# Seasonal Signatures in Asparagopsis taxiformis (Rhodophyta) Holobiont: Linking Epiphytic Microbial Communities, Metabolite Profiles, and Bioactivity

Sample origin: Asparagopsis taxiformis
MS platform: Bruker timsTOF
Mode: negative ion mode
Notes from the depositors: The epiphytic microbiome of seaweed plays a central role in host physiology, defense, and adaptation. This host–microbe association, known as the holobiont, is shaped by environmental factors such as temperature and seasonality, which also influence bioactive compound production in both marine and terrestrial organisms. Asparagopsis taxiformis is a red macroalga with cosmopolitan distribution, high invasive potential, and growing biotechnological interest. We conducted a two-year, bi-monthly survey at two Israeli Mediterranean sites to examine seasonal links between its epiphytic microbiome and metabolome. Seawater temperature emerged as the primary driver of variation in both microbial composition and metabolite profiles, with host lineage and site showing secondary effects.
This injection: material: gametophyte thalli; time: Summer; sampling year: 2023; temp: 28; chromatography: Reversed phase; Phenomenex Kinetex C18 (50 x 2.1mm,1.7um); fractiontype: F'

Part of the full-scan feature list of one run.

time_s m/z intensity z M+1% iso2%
18 264.909 1.4e3 - - -
19 310.878 1.1e3 - - -
29 118.999 4.7e3 - - -
29 137.009 3.5e3 - - -
31 306.847 5.8e3 - - -
31 288.854 5.6e3 - - -
31 164.901 5.5e3 - - -
31 552.549 5.4e3 - - -
31 304.832 5.3e3 - - -
31 554.547 5.3e3 - - -
31 208.928 4.8e3 - - -
31 406.782 4.3e3 - - -
31 298.821 4.2e3 - - -
31 294.825 4.0e3 - - -
31 138.922 3.8e3 - - -
31 124.988 3.7e3 - - -
32 550.551 4.7e3 - - -
32 312.823 4.6e3 - - -
32 383.774 4.6e3 - - -
34 194.898 5.8e3 - - -
34 188.904 5.6e3 - - -
34 300.792 5.6e3 - - -
36 224.895 4.6e3 - - -
36 158.998 3.7e3 - - -
36 226.894 3.6e3 - - -
36 392.767 2.4e3 - - -
36 203.023 1.9e3 - - -
36 276.837 1.5e3 - - -
38 160.977 5.2e3 - - -
38 360.977 3.8e3 - - -
38 290.972 3.6e3 - - -
38 318.967 3.3e3 - - -
38 342.676 2.9e3 - - -
38 131.003 2.7e3 - - -
38 344.674 2.2e3 - - -
38 188.972 2.0e3 - - -
40 274.941 2.0e3 - - -
41 450.670 3.1e3 - - -
41 576.585 2.2e3 - - -
41 200.057 1.3e3 - - -
43 528.598 5.6e3 - - -
43 574.587 3.7e3 - - -
43 442.677 2.9e3 - - -
43 164.939 1.4e3 - - -
44 526.600 5.2e3 - - -
44 524.603 2.8e3 - - -
44 219.885 2.6e3 - - -
44 358.823 1.9e3 - - -
45 530.597 3.0e3 - - -
45 171.900 2.3e3 - - -
45 169.902 1.8e3 - - -
45 321.859 1.6e3 - - -
47 360.820 2.9e3 - - -
47 362.817 1.9e3 - - -
48 140.036 2.5e3 - - -
48 212.896 2.3e3 - - -
48 323.857 1.5e3 - - -
48 232.930 1.3e3 - - -
48 286.857 1.3e3 - - -
49 310.943 3.6e3 - - -
50 214.894 3.1e3 - - -
51 355.829 4.2e3 - - -
51 369.845 3.8e3 - - -
51 146.025 1.5e3 - - -
52 718.317 1.2e3 - - -
54 290.853 1.3e3 - - -
56 299.859 1.5e3 - - -
57 304.681 1.4e3 - - -
59 290.867 1.6e3 - - -
61 382.818 1.8e3 - - -
65 414.751 1.2e3 - - -
66 229.889 1.8e3 - - -
68 332.845 1.2e3 - - -
72 144.968 1.6e3 - - -
73 240.851 1.8e3 - - -
75 244.847 1.4e3 - - -
75 300.792 1.3e3 - - -
77 242.849 2.6e3 - - -
77 500.667 1.3e3 - - -
79 256.891 3.4e3 - - -
79 340.913 1.2e3 - - -
80 219.907 1.2e3 - - -
80 290.767 1.2e3 - - -
81 282.871 1.3e3 - - -
84 160.843 1.4e3 - - -
84 388.835 1.2e3 - - -
85 298.902 1.9e3 - - -
88 186.904 1.6e3 - - -
88 345.745 1.3e3 - - -
92 351.739 1.5e3 - - -
94 254.750 1.5e3 - - -
95 252.894 1.6e3 - - -
95 255.233 1.3e3 - - -
96 219.907 1.4e3 - - -
99 121.030 3.0e3 - - -
102 146.025 1.9e3 - - -
102 362.817 1.4e3 - - -
103 322.863 2.8e3 - - -
105 334.757 1.4e3 - - -
106 414.751 1.1e3 - - -
107 576.585 1.7e3 - - -
108 296.761 1.4e3 - - -
108 328.880 1.2e3 - - -
109 450.670 2.0e3 - - -
110 572.588 1.3e3 - - -
111 530.596 2.0e3 - - -
112 255.233 1.2e3 - - -
113 524.602 2.3e3 - - -
113 340.751 1.5e3 - - -
113 148.924 1.5e3 - - -
114 442.678 2.4e3 - - -
115 290.767 1.7e3 - - -
115 298.902 1.3e3 - - -
119 156.943 2.2e3 - - -
121 388.835 1.8e3 - - -
124 500.667 2.1e3 - - -
128 142.917 1.4e3 - - -
135 140.919 1.6e3 - - -
135 116.929 1.2e3 - - -
138 116.951 2.0e3 - - -
140 173.014 1.4e3 - - -
144 428.827 1.3e3 - - -
146 264.926 1.2e3 - - -
156 428.827 1.3e3 - - -
158 598.563 1.3e3 - - -
164 228.932 1.4e3 - - -
165 264.926 1.4e3 - - -
166 288.888 1.6e3 - - -
167 222.915 4.6e3 - - -
170 255.234 1.6e3 - - -
172 328.880 2.5e3 - - -
172 230.831 1.3e3 - - -
173 140.919 1.6e3 - - -
183 142.917 1.4e3 - - -
185 322.863 1.5e3 - - -
188 206.950 1.6e3 - - -
189 414.751 1.1e3 - - -
192 176.936 1.2e3 - - -
193 120.910 1.2e3 - - -
199 116.951 1.5e3 - - -
201 255.234 1.3e3 - - -
204 394.852 1.7e3 - - -
205 338.752 1.1e3 - - -
215 248.815 1.3e3 - - -
216 334.897 1.5e3 - - -
222 206.950 1.9e3 - - -
223 188.906 1.8e3 - - -
224 246.927 4.3e3 - - -
224 528.598 1.3e3 - - -
224 438.730 1.2e3 - - -
224 263.835 1.1e3 - - -
226 360.737 1.7e3 - - -
226 294.904 1.4e3 - - -
228 526.601 1.5e3 - - -
228 600.562 1.1e3 - - -
229 456.740 4.0e3 - - -
229 527.614 3.4e3 - - -
229 523.619 1.7e3 - - -
231 458.737 3.7e3 - - -
231 460.736 1.7e3 - - -
231 358.739 1.6e3 - - -
231 443.692 1.5e3 - - -
231 546.628 1.5e3 - - -
231 454.742 1.3e3 - - -
232 571.604 1.5e3 - - -
232 463.700 1.4e3 - - -
233 445.689 2.0e3 - - -
233 573.602 1.7e3 - - -
233 544.630 1.5e3 - - -
233 204.914 1.2e3 - - -
235 529.612 1.7e3 - - -
235 255.234 1.4e3 - - -
235 587.617 1.3e3 - - -
235 447.688 1.3e3 - - -
235 598.564 1.2e3 - - -
236 525.616 3.7e3 - - -
236 539.630 2.9e3 - - -
236 549.621 2.2e3 - - -
236 595.609 1.2e3 - - -
238 276.819 4.3e3 - - -
238 272.823 3.8e3 - - -
239 224.878 3.7e3 - - -
239 575.601 1.3e3 - - -
240 372.824 1.9e3 - - -
240 528.598 1.2e3 - - -
242 222.881 2.9e3 - - -
242 226.875 1.7e3 - - -
243 933.369 1.6e3 - - -
244 931.371 2.4e3 - - -
246 929.374 2.8e3 - - -
246 927.375 1.6e3 - - -
249 574.586 1.3e3 - - -
250 374.689 1.7e3 - - -
251 294.904 1.4e3 - - -
252 255.233 1.5e3 - - -
255 396.741 2.0e3 - - -
256 162.902 1.7e3 - - -
257 420.188 2.4e3 - - -
259 412.753 4.2e3 - - -
259 416.749 3.7e3 - - -
259 409.840 1.4e3 - - -
259 884.353 1.2e3 - - -
260 530.664 2.3e3 - - -
260 544.593 1.2e3 - - -
261 210.888 3.8e3 - - -
261 612.563 1.4e3 - - -
261 324.822 1.3e3 - - -
262 616.560 3.0e3 - - -
262 566.576 2.9e3 - - -
262 524.669 2.3e3 - - -
262 240.833 2.0e3 - - -
262 238.834 1.3e3 - - -
264 932.339 4.1e3 - - -
264 592.580 3.9e3 - - -
264 198.841 3.4e3 - - -
264 570.572 3.2e3 - - -
264 930.340 3.1e3 - - -
264 614.561 3.0e3 - - -
264 572.571 2.7e3 - - -
264 590.581 1.6e3 - - -
264 164.899 1.5e3 - - -
264 548.590 1.4e3 - - -
264 524.584 1.4e3 - - -
265 568.573 4.2e3 - - -
265 444.658 4.1e3 - - -
265 194.845 3.5e3 - - -
265 442.660 3.3e3 - - -
265 934.336 2.6e3 - - -
265 618.558 1.7e3 - - -
265 293.768 1.6e3 - - -
265 284.825 1.4e3 - - -
265 242.831 1.3e3 - - -
265 574.572 1.2e3 - - -
266 594.576 4.0e3 - - -
266 810.438 2.7e3 - - -
268 528.666 5.7e3 - - -
268 684.484 2.6e3 - - -
268 354.784 1.9e3 - - -
269 556.572 5.1e3 - - -
269 552.576 3.2e3 - - -
269 676.492 2.9e3 - - -
269 558.570 2.5e3 - - -
269 446.656 2.4e3 - - -
269 188.906 2.0e3 - - -
269 604.559 1.6e3 - - -
270 323.761 1.8e3 - - -
270 506.591 1.7e3 - - -
271 802.446 3.3e3 - - -
271 469.667 1.2e3 - - -
272 508.589 3.5e3 - - -
272 512.585 1.7e3 - - -
273 422.691 4.7e3 - - -
273 510.587 3.5e3 - - -
273 474.665 3.5e3 - - -
273 512.654 1.7e3 - - -
274 476.663 4.9e3 - - -
274 478.661 3.4e3 - - -
274 352.786 2.0e3 - - -
275 436.733 5.6e3 - - -
275 442.727 4.7e3 - - -
275 437.734 4.2e3 - - -
275 206.950 1.7e3 - - -
278 368.828 1.3e3 - - -
278 364.831 1.3e3 - - -
279 366.829 2.6e3 - - -
279 294.905 1.3e3 - - -
280 312.773 2.6e3 - - -
280 310.775 2.3e3 - - -
281 316.795 2.8e3 - - -
282 568.592 3.2e3 - - -
282 550.584 2.3e3 - - -
282 564.596 1.9e3 - - -
282 570.591 1.9e3 - - -
282 378.747 1.8e3 - - -
283 364.732 3.5e3 - - -
283 566.594 3.3e3 - - -
283 362.734 1.6e3 - - -
285 179.035 5.4e3 - - -
285 448.667 2.2e3 - - -
285 144.965 1.7e3 - - -
286 366.729 3.2e3 - - -
286 436.752 1.9e3 - - -
286 308.823 1.5e3 - - -
286 392.763 1.4e3 - - -
286 550.664 1.1e3 - - -
287 639.599 3.1e3 - - -
287 314.816 2.3e3 - - -
287 434.754 1.9e3 - - -
287 380.745 1.8e3 - - -
287 182.989 1.1e3 - - -
289 470.674 5.8e3 - - -
289 242.177 5.1e3 - - -
289 637.601 2.8e3 - - -
289 316.814 2.6e3 - - -
289 228.915 1.6e3 - - -
289 230.913 1.5e3 - - -
289 145.015 1.4e3 - - -
289 151.040 1.3e3 - - -
289 635.603 1.2e3 - - -
290 472.671 3.6e3 - - -
290 386.750 1.4e3 - - -
291 310.821 1.3e3 - - -
291 522.687 1.1e3 - - -
293 573.602 2.7e3 - - -
293 114.896 2.5e3 - - -
293 426.750 1.9e3 - - -
294 396.754 1.7e3 - - -
294 398.754 1.5e3 - - -
294 292.846 1.4e3 - - -
295 292.831 1.5e3 - - -
297 332.719 4.2e3 - - -
297 587.617 3.0e3 - - -
297 116.893 3.0e3 - - -
297 374.754 2.5e3 - - -
297 372.755 1.8e3 - - -
298 456.659 3.4e3 - - -
298 595.609 2.9e3 - - -
298 571.604 1.8e3 - - -
298 592.616 1.6e3 - - -
298 372.734 1.5e3 - - -
298 590.617 1.3e3 - - -
299 178.051 3.3e3 - - -
301 538.700 2.1e3 - - -
301 430.829 2.1e3 - - -
301 575.600 2.0e3 - - -
301 540.699 1.5e3 - - -
301 556.675 1.5e3 - - -
301 536.663 1.1e3 - - -
302 370.742 1.6e3 - - -
304 514.745 4.2e3 - - -
304 516.743 3.8e3 - - -
304 538.663 2.0e3 - - -
305 274.821 4.6e3 - - -
305 460.815 3.3e3 - - -
305 368.745 3.1e3 - - -
305 120.910 2.6e3 - - -
305 558.672 1.2e3 - - -
307 118.912 2.9e3 - - -
307 614.595 2.3e3 - - -
307 366.747 2.2e3 - - -
307 367.860 2.1e3 - - -
307 299.045 1.6e3 - - -
307 568.576 1.3e3 - - -
309 424.669 5.7e3 - - -
309 276.819 4.8e3 - - -
309 566.579 2.1e3 - - -
309 448.707 1.6e3 - - -
310 600.516 5.7e3 - - -
310 284.734 4.7e3 - - -
310 344.741 3.9e3 - - -
310 426.666 3.4e3 - - -
310 360.737 2.7e3 - - -
310 358.739 2.6e3 - - -
310 500.749 2.6e3 - - -
310 564.582 1.9e3 - - -
310 296.688 1.7e3 - - -
310 616.529 1.6e3 - - -
310 282.736 1.6e3 - - -
310 394.680 1.3e3 - - -
310 854.360 1.2e3 - - -
312 618.527 4.3e3 - - -
312 377.672 4.2e3 - - -
312 414.725 3.9e3 - - -
312 470.610 3.2e3 - - -
312 412.727 3.2e3 - - -
312 350.735 3.1e3 - - -
312 522.686 2.1e3 - - -
312 428.744 2.1e3 - - -
312 217.062 2.1e3 - - -
312 856.357 1.9e3 - - -
312 474.606 1.9e3 - - -
312 388.640 1.7e3 - - -
312 510.669 1.2e3 - - -
314 620.525 5.4e3 - - -
314 604.512 5.4e3 - - -
314 434.692 5.1e3 - - -
314 414.682 4.9e3 - - -
314 762.366 4.6e3 - - -
314 622.523 3.7e3 - - -
314 454.597 3.0e3 - - -
314 306.762 2.8e3 - - -
314 498.752 2.6e3 - - -
314 598.517 2.6e3 - - -
314 768.360 2.5e3 - - -
314 606.510 2.5e3 - - -
314 344.781 2.5e3 - - -
314 346.779 2.2e3 - - -
314 430.742 2.0e3 - - -
314 624.521 1.8e3 - - -
314 858.355 1.8e3 - - -
315 393.113 5.7e3 - - -
315 238.754 5.1e3 - - -
315 392.682 5.1e3 - - -
315 516.679 4.7e3 - - -
315 766.362 4.6e3 - - -
315 388.686 4.6e3 - - -
315 240.752 4.4e3 - - -
315 312.755 3.6e3 - - -
315 472.608 3.5e3 - - -
315 514.681 3.5e3 - - -
